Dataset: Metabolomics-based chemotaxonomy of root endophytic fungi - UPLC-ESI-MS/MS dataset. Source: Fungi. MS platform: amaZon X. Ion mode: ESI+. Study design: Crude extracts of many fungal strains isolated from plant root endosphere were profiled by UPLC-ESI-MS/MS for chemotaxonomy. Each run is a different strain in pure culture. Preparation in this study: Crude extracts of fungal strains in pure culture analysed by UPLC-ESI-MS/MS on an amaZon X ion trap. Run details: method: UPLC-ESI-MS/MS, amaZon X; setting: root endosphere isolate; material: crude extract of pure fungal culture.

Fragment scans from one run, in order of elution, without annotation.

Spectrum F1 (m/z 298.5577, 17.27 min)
111.1335 4939 | 251.1466 7778 | 253.0219 9385 | 268.2990 1133 | 270.3032 5273 | 280.3031 10000

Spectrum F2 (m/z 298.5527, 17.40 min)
159.0529 2698 | 171.0842 3245 | 186.1467 7534 | 252.8021 2166 | 253.1871 696 | 268.2091 1742 | 270.2487 10000 | 271.3344 1556 | 282.1462 3474

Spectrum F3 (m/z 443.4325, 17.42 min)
256.1323 1625 | 261.0960 10000 | 306.8024 2678 | 311.1265 1759 | 311.3765 2328 | 315.1227 1593 | 357.1251 1722 | 367.2762 1565 | 370.2123 1719 | 384.3098 1942 | 385.2637 5571 | 387.2363 1954 | 397.1227 2251 | 399.2259 4507 | 415.2510 1625 | 423.3048 2273 | 423.6737 1888 | 424.2923 6001 | 425.1805 4209 | 426.2368 2729 | 427.3697 1664 | 441.2648 3560

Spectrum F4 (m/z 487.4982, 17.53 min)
143.0879 2463 | 161.0818 2361 | 264.1232 6646 | 275.0783 2488 | 284.2093 2605 | 305.1365 9648 | 306.0838 2366 | 315.1579 5254 | 319.0884 2373 | 339.1730 3381 | 340.8568 2842 | 407.3030 2517 | 419.4099 2434 | 420.7352 2477 | 423.0892 2507 | 429.2589 7935 | 440.2894 2676 | 441.2507 5918 | 445.2109 2438 | 469.3072 2935 | 471.2574 10000 | 485.2747 5498

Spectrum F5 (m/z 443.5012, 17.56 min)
213.0792 2449 | 226.8986 2605 | 241.2007 1976 | 261.0130 10000 | 271.1700 2952 | 275.7893 3691 | 306.7446 5273 | 308.7321 1952 | 311.2411 2520 | 323.2662 2061 | 367.2327 1981 | 376.9193 3557 | 381.2240 3069 | 385.2759 6426 | 386.3372 2260 | 397.1729 2673 | 399.2294 3352 | 424.4521 3560 | 425.3625 5054 | 426.3666 2754 | 433.6601 1877 | 441.2596 2864

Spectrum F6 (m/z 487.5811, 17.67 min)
189.0843 3223 | 264.0253 5078 | 299.0489 2957 | 305.1058 8252 | 306.0607 3574 | 317.7096 2235 | 339.1774 2480 | 371.1852 2007 | 427.1371 2002 | 429.2638 10000 | 441.2722 4819 | 442.7254 2163 | 444.0855 2421 | 444.3302 3630 | 457.7472 2600 | 468.3487 3044 | 468.8753 2197 | 469.3226 7993 | 470.2154 2336 | 471.2521 4187 | 472.1649 2385 | 477.1158 2012

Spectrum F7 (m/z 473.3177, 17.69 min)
193.0504 2527 | 265.1926 2766 | 305.1474 7241 | 316.1928 2644 | 329.1614 3560 | 330.2947 3730 | 345.2159 3022 | 367.1786 3237 | 393.2036 2720 | 394.2068 2703 | 415.2981 8491 | 416.2681 4211 | 426.2947 2769 | 427.2845 5078 | 429.2282 5757 | 430.2726 2512 | 432.3146 2722 | 437.1730 3367 | 454.1094 4836 | 459.3455 2593 | 463.3575 4895 | 471.3487 10000

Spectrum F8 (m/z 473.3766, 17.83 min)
163.0138 3010 | 176.0714 5747 | 205.0467 2866 | 264.1526 4263 | 265.1876 3843 | 305.0399 3647 | 324.7725 5122 | 331.2148 3743 | 335.1041 2966 | 337.1252 3816 | 366.7152 3313 | 407.7405 2651 | 415.2363 6870 | 416.3452 3384 | 436.2750 2871 | 454.2319 6221 | 455.2693 3474 | 459.1992 10000 | 461.1709 2595 | 463.2410 6152 | 470.3210 3027 | 471.3243 4932

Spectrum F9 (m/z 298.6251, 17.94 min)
102.0219 4849 | 113.1157 2396 | 116.0532 3752 | 142.0504 1997 | 143.1154 7773 | 175.0531 4666 | 180.1152 1869 | 203.0531 5244 | 204.9998 2283 | 225.1156 3042 | 239.1155 4983 | 240.9280 3779 | 253.9908 1765 | 267.2093 1781 | 269.1158 2456 | 276.8055 3228 | 279.1633 10000 | 280.0375 4233 | 280.9903 5327 | 283.2406 2029 | 285.7720 4788 | 296.7734 3906

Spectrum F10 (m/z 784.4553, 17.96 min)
492.1249 3296 | 502.2278 3679 | 504.3300 4116 | 597.3638 3667 | 597.6373 2881 | 598.4548 3198 | 636.6782 2820 | 653.3660 4358 | 692.5530 3042 | 722.4819 5205 | 739.6879 2820 | 742.8256 10000 | 760.9606 2993 | 763.4540 2979 | 765.4099 2932 | 767.1454 3516 | 774.6398 3057 | 777.5747 3328 | 778.3682 2800 | 780.6029 4287 | 781.5605 4160 | 782.6400 2910

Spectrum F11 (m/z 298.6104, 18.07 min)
159.1773 2766 | 179.8918 2234 | 180.0897 2494 | 183.0808 2343 | 184.1783 1466 | 187.0656 5679 | 225.1696 6265 | 241.1160 2747 | 243.1153 2051 | 247.1595 4695 | 253.1175 2732 | 261.0533 3220 | 268.1784 1646 | 270.0534 2944 | 276.8654 1219 | 278.9944 1287 | 279.7187 1393 | 280.0856 4631 | 281.1618 10000 | 284.1464 4229 | 289.0531 6118 | 297.0851 4194

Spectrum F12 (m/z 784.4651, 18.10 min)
313.2407 4238 | 502.2502 10000 | 503.2773 4380 | 509.3353 3269 | 598.3684 5737 | 600.5679 5386 | 601.4425 3538 | 651.7093 4165 | 657.4073 6885 | 681.3037 4836 | 694.8927 4141 | 722.3043 7129 | 724.7814 3511 | 744.5894 4236 | 747.5107 5596 | 749.2438 4026 | 763.3029 6714 | 763.5801 4109 | 764.6809 4963 | 766.5018 5342 | 774.3102 4241 | 779.6043 4832
